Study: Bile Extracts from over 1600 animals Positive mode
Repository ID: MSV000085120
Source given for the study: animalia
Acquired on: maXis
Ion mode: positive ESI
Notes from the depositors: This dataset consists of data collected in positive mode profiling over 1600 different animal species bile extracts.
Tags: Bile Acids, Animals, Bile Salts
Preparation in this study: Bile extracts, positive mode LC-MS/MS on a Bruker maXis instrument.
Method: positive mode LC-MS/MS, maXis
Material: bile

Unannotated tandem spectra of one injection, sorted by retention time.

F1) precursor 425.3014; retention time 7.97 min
98.988 7
153.025 3
174.979 4
212.115 9
380.226 5
380.306 100
381.301 21
382.324 4
423.177 5
423.209 6

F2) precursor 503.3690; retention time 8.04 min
219.061 3
237.075 100
238.077 14
278.100 4
503.368 47

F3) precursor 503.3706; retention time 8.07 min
104.114 4
142.949 3
237.074 100
238.077 12
354.340 5
437.321 4
445.263 4
501.315 4
501.376 4
503.372 59

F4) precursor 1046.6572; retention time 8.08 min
146.974 1
184.073 1
579.377 1
644.002 1
828.545 1
829.516 1
884.615 2
885.578 1
885.628 1
886.608 1
1046.663 100

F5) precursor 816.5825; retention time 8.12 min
146.986 17
184.075 100
185.079 4
633.509 5
634.526 5
635.516 6
757.504 16
758.518 7
759.527 11
760.529 5
816.591 8

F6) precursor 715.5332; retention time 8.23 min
120.973 11
163.984 5
164.011 13
184.074 100
185.076 11
249.222 6
252.271 5
270.262 8
348.285 42
349.288 18
538.477 10
538.521 12
574.510 89
575.482 15
575.524 36
576.535 7
592.530 29
593.523 10
636.467 6
672.488 88
673.499 33
715.539 40

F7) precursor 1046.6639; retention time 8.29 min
146.985 2
184.076 3
226.955 2
264.264 2
546.516 7
681.237 2
739.570 2
769.521 2
834.508 2
884.602 3
884.659 3
885.636 2
1046.669 100

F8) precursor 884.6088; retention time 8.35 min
146.986 14
184.077 6
200.952 4
226.952 4
283.021 5
378.268 3
446.296 3
447.299 4
455.324 5
495.288 4
645.476 4
646.462 3
757.465 3
757.523 4
769.474 3
797.507 4
798.522 3
816.598 3
828.557 8
829.570 3
869.695 3
884.611 100

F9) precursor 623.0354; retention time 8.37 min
287.951 7
289.947 8
311.949 8
329.960 7
331.952 7
351.948 9
352.946 7
393.971 32
413.978 17
414.968 6
415.972 15
416.970 6
455.983 16
457.979 8
475.967 14
475.999 21
477.988 42
478.987 7
540.005 95
541.013 12
558.013 28
623.031 100

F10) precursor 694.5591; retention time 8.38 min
184.075 42
185.078 9
186.079 4
266.283 3
268.268 3
326.305 18
327.306 5
534.520 10
552.536 100
553.539 44
554.539 9

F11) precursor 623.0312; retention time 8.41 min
248.985 4
331.951 13
333.927 4
340.369 5
351.964 8
353.951 7
393.969 17
395.975 5
411.973 6
413.939 6
413.980 20
415.962 13
455.983 20
457.989 7
475.991 21
477.988 37
539.907 7
540.010 100
541.008 20
557.947 6
558.019 34
623.028 84

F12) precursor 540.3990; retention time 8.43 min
274.103 100
275.107 14
540.402 20

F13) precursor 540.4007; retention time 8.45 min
274.105 100
275.106 13
540.401 23

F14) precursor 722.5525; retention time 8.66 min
184.074 37
185.074 2
540.468 1
722.553 100

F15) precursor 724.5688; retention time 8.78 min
135.005 5
146.987 6
166.056 5
184.076 46
185.074 8
200.963 6
216.882 6
226.944 7
244.973 7
264.262 5
270.981 6
521.240 8
542.488 14
543.469 5
587.170 6
685.423 6
686.405 7
721.471 6
721.524 8
722.407 8
722.550 100
724.569 96

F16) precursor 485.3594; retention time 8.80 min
95.091 2
98.983 2
184.894 2
219.059 2
369.345 2
413.271 4
437.233 2
438.269 2
485.361 100

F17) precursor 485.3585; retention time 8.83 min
117.071 2
158.966 3
184.888 2
213.104 2
217.077 2
218.047 2
219.062 2
413.261 4
423.282 2
437.293 2
438.257 4
447.367 2
467.346 2
470.283 3
485.358 100

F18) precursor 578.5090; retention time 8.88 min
145.104 2
173.015 2
184.072 3
200.966 3
334.238 3
353.269 3
422.806 3
449.223 2
509.263 3
510.214 3
510.297 6
511.204 3
512.242 3
578.507 100

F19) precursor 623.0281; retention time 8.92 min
200.955 7
226.951 9
248.975 7
269.940 7
311.292 8
331.954 15
333.944 7
351.965 12
353.959 13
393.971 18
413.975 18
415.969 12
416.958 9
455.982 22
476.000 32
477.979 19
494.016 8
539.901 14
540.006 100
541.001 8
558.012 22
623.028 66

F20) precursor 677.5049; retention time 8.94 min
128.034 10
135.002 15
151.089 5
184.076 9
185.078 4
200.947 17
216.926 5
348.241 6
411.310 4
417.231 4
435.203 8
435.273 27
436.294 13
572.414 5
590.466 13
591.410 5
591.480 10
659.490 6
660.500 5
675.534 6
677.501 100

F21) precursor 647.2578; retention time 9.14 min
142.941 30
164.923 100
166.923 5
232.908 43

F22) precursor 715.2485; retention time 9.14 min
142.938 25
164.922 100
166.919 4
184.077 6
232.909 84
234.899 9
300.893 10
546.491 4

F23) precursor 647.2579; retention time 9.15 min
142.941 32
164.921 100
232.907 35

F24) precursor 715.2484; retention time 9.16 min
142.941 25
164.921 100
166.903 4
184.075 4
210.928 4
232.908 65
234.901 3
300.893 10
511.231 3
647.263 3
713.582 5

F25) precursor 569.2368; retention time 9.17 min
142.939 11
144.915 4
158.915 4
164.923 100
166.922 8
182.932 5
233.239 4
266.244 6
266.284 16
268.255 4
284.234 8
284.293 24
285.280 9
303.310 4
326.323 5
453.262 6
534.442 4
534.527 9
535.481 4
552.517 12
552.536 14
553.535 5

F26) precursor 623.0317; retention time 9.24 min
145.998 10
164.921 39
269.934 11
331.946 18
351.969 10
393.972 34
411.967 13
413.929 11
413.967 16
415.957 18
415.986 15
416.957 10
455.989 19
475.997 34
477.990 40
494.001 13
539.927 21
540.000 100
541.012 14
558.012 27
558.994 10
623.033 83

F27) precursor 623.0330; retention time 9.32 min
142.939 20
164.924 48
168.006 10
212.909 10
226.961 19
331.954 25
333.952 12
349.962 12
393.972 33
413.969 24
415.967 32
455.974 21
457.988 11
475.977 21
477.988 66
478.984 11
494.016 12
539.903 11
540.012 99
541.002 16
558.006 43
623.028 100

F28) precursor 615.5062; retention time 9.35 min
99.079 3
370.241 2
373.191 4
373.281 72
374.279 15
376.284 2
387.293 4
413.327 5
548.503 3
560.504 12
561.505 3
612.434 4
615.507 100

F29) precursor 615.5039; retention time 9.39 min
161.072 3
164.919 4
226.950 3
275.123 2
373.199 3
373.283 61
374.286 13
375.282 6
387.260 2
387.302 2
548.503 2
560.505 10
561.502 2
612.465 2
613.473 3
613.508 2
615.508 100

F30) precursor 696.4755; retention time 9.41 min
216.919 3
222.865 3
226.953 6
560.501 100
561.420 6
561.505 44
562.502 11

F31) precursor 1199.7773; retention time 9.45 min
294.941 1
1197.241 2
1197.753 6
1199.781 100

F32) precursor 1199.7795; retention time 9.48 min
147.116 3
226.953 5
430.904 3
1197.759 4
1199.783 100

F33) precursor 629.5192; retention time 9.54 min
226.956 3
387.298 55
388.304 12
389.302 3
494.283 2
560.495 11
561.506 5
562.513 13
563.519 5
574.513 2
629.523 100

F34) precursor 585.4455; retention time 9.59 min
176.980 7
200.956 9
226.950 8
243.009 6
296.306 5
296.899 5
315.164 5
451.250 16
453.206 6
453.262 12
519.226 5
519.266 6
529.328 5
529.387 12
585.449 100

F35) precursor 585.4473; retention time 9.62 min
158.958 6
226.948 5
256.908 5
315.010 4
333.161 4
382.834 5
449.235 7
451.256 7
452.247 7
453.253 13
489.069 4
519.216 7
521.245 4
529.342 5
530.396 5
583.456 5
585.448 100

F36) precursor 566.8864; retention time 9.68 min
135.006 7
156.985 7
158.838 5
158.967 86
184.890 7
226.951 100
227.947 5
265.021 5
283.268 7
294.930 5
303.191 5
431.283 7
451.251 21
452.248 5
453.254 56
496.278 6
521.226 11
563.420 7
563.519 9
564.647 5

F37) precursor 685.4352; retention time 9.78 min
685.436 100

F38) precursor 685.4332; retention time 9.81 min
685.434 100

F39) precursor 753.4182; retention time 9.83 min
184.074 3
226.942 4
685.251 5
685.315 10
685.432 100
686.438 53
687.427 8
726.471 4

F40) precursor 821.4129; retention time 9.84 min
184.082 5
216.927 3
226.950 4
352.868 3
685.438 100
686.269 3
686.435 50
687.434 10
688.458 4
726.450 4

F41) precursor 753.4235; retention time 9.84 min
158.961 5
175.032 4
184.082 11
216.929 8
226.953 11
243.936 5
248.802 4
339.284 5
367.943 4
489.235 4
495.276 4
571.487 5
685.250 7
685.430 100
686.301 12
686.437 60
687.422 11
688.396 6
750.661 3
751.557 3

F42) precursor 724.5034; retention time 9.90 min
588.529 14
589.532 6
685.433 100
686.439 35
687.445 6

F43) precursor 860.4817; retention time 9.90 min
146.979 5
158.943 8
158.968 38
181.105 3
198.070 3
198.132 26
199.130 5
200.959 3
202.089 4
216.923 6
226.953 100
227.956 4
228.956 5
294.931 11
317.921 4
450.964 4
521.239 5
588.535 13
589.232 3
589.528 7
685.446 4

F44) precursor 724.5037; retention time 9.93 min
588.535 22
589.531 7
685.435 100
686.441 33
687.442 6

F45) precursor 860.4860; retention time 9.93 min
158.965 31
181.092 4
198.129 21
216.923 12
226.953 100
231.009 4
268.954 3
270.972 5
286.921 3
294.937 5
352.889 3
354.901 3
396.921 4
498.932 4
519.221 4
587.223 4
588.526 16
589.208 3
589.495 3
590.538 5
792.645 4

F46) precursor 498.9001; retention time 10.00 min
158.966 100
159.966 6
226.876 4
226.925 14
226.952 50
435.245 4
451.220 18
451.244 29
452.237 14
453.260 59
454.222 6
454.262 21

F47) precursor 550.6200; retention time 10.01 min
135.003 6
158.971 12
176.074 6
249.052 5
264.268 22
265.275 10
437.260 11
494.273 5
550.625 100

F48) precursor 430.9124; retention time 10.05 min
99.052 5
158.965 100
226.953 43
428.220 5

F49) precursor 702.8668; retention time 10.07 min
158.965 25
184.063 6
184.087 3
200.948 3
226.952 100
227.955 4
294.941 9
362.924 11
510.281 3

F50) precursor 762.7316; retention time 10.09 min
101.074 11
135.007 15
158.968 23
184.073 75
185.076 13
200.952 12
216.923 28
218.921 13
226.953 100
270.974 10
292.296 10
294.943 16
322.325 9
335.344 30
351.338 15
352.326 10
352.899 12
354.894 13
362.925 9
369.354 16
370.346 11
762.730 13

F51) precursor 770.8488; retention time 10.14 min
158.968 12
184.076 18
185.079 4
200.951 4
216.931 5
226.952 100
227.959 5
270.970 3
294.907 4
294.938 9
362.921 17
430.918 10
565.275 3
634.591 4

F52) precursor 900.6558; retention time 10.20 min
158.957 9
216.922 18
226.946 35
227.962 6
244.975 7
294.936 8
352.894 5
420.877 5
494.287 7
566.889 6
610.917 5
630.266 8
649.506 5
812.873 5
832.470 9
832.534 16
832.663 100
833.504 11
833.553 15
833.660 46
834.646 13
835.513 5

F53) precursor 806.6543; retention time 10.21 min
146.975 8
158.955 6
158.972 15
184.077 32
192.925 5
200.943 5
226.949 34
252.268 5
264.203 5
264.267 39
265.265 5
266.279 6
270.980 7
362.924 5
430.929 7
449.243 6
606.392 6
621.483 8
622.452 5
624.488 6
749.488 5
806.644 100

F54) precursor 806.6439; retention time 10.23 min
135.011 5
146.982 8
158.962 8
184.072 17
200.956 7
216.917 3
226.952 12
227.940 3
243.951 4
264.269 13
268.258 3
270.935 3
270.975 5
282.264 3
283.102 3
377.405 4
430.886 4
602.545 4
621.470 3
622.484 4
804.559 4
806.649 100

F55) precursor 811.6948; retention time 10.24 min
107.972 5
184.076 39
200.956 12
226.947 11
264.268 100
265.271 20
266.283 7
268.938 6
269.946 6
270.984 10
271.982 7
280.999 6
282.234 6
282.276 8
336.923 12
510.283 6
630.631 6
792.653 7
793.686 6
807.643 17
808.681 12
809.632 6

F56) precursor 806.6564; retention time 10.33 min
146.985 12
158.951 11
158.966 19
184.073 45
226.950 65
244.956 8
260.951 6
264.256 18
270.978 14
294.943 6
320.861 9
339.211 5
362.932 8
419.966 6
468.267 5
735.566 6
746.485 5
806.647 100

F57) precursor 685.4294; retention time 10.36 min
216.916 9
226.952 21
299.052 8
347.205 8
357.074 8
551.148 6
615.456 6
616.225 5
616.437 6
685.423 100

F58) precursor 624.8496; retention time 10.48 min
158.968 21
200.954 12
201.956 4
216.924 20
218.926 12
226.916 5
226.952 20
289.939 5
307.954 3
331.955 4
352.951 4
391.997 3
455.985 4
475.982 6
477.987 6
510.280 7
539.954 5
540.014 13
541.003 4
557.992 7
622.027 100
623.035 26

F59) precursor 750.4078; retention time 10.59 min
135.007 7
158.965 5
184.076 4
216.924 7
226.955 9
270.973 10
379.271 5
616.559 10
693.346 6
694.353 4
709.124 4
709.232 10
709.267 13
709.376 100
710.287 7
710.381 45
711.239 6
711.378 61
712.380 18
713.326 4
713.387 4
750.409 8

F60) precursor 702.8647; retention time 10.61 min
158.965 34
162.050 3
184.076 14
226.898 3
226.951 100
227.954 8
228.951 3
294.938 6
362.918 5

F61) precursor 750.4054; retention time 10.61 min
135.004 8
200.957 5
226.949 6
270.976 6
616.559 5
693.354 7
709.222 6
709.379 100
710.290 6
710.389 38
711.383 46
712.386 12
748.687 3

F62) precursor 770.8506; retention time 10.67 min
158.965 26
216.922 5
226.952 100
227.955 5
294.927 10
362.923 11
430.910 4

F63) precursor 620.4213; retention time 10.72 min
135.016 17
206.914 21
226.918 20
226.951 20
264.261 19
331.952 17
393.927 30
393.968 43
415.982 22
434.963 25
457.980 18
475.988 28
477.932 20
477.984 40
479.000 26
540.005 100
558.027 59
